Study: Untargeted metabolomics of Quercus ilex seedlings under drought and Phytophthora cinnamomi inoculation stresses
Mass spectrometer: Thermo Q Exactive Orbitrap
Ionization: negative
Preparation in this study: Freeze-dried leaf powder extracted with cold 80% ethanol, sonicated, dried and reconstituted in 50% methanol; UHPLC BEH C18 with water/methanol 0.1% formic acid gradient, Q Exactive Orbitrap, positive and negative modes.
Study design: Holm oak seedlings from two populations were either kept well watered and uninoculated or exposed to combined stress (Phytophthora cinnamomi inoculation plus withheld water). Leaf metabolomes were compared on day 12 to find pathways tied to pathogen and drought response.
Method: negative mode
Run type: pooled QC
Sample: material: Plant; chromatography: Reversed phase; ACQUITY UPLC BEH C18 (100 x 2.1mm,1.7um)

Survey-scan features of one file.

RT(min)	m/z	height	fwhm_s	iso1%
7.89	112.9816	3.0e6	7	-
7.89	555.2228	1.6e6	4	31
7.90	78.9589	2.4e6	6	-
7.90	481.2285	2.4e6	3	25
7.90	517.2281	2.0e6	3	28
7.90	117.9285	2.4e6	9	-
7.90	89.0243	1.4e6	6	-
7.91	677.1500	3.7e6	3	41
7.91	791.1434	1.7e6	3	42
7.91	616.3047	9.0e5	3	-
7.91	769.1764	8.8e5	3	-
7.92	513.2309	1.4e6	3	32
7.92	695.4003	1.2e6	3	45
7.92	112.9817	3.2e6	8	-
7.92	571.2752	8.8e5	3	33
7.93	577.2859	4.0e6	4	29
7.93	479.1554	3.8e6	3	24
7.94	475.2884	5.8e6	4	24
7.94	567.3380	1.7e6	3	26
7.94	493.2469	1.4e6	4	-
7.95	451.1970	4.0e6	3	26
7.95	577.2644	1.5e6	3	34
7.95	557.2597	9.8e5	3	26
7.95	113.5564	7.7e5	3	-
7.96	739.1662	5.2e6	3	43
7.96	853.1590	1.1e6	3	42
7.96	130.9440	1.0e7	3	1
7.97	305.0815	9.0e5	3	-
7.97	483.2443	1.1e6	3	24
7.98	193.0867	1.5e6	3	17
7.99	117.9285	2.4e6	1	-
7.99	797.1715	9.2e5	4	56
7.99	317.0978	1.0e6	3	-
8.00	115.9205	3.5e6	5	-
8.00	249.1104	3.4e6	3	15
8.00	183.1388	1.5e6	3	13
8.00	555.2228	1.2e6	3	39
8.01	112.9812	3.0e6	3	-
8.02	113.5558	8.6e5	2	-
8.02	112.4192	8.4e5	2	-
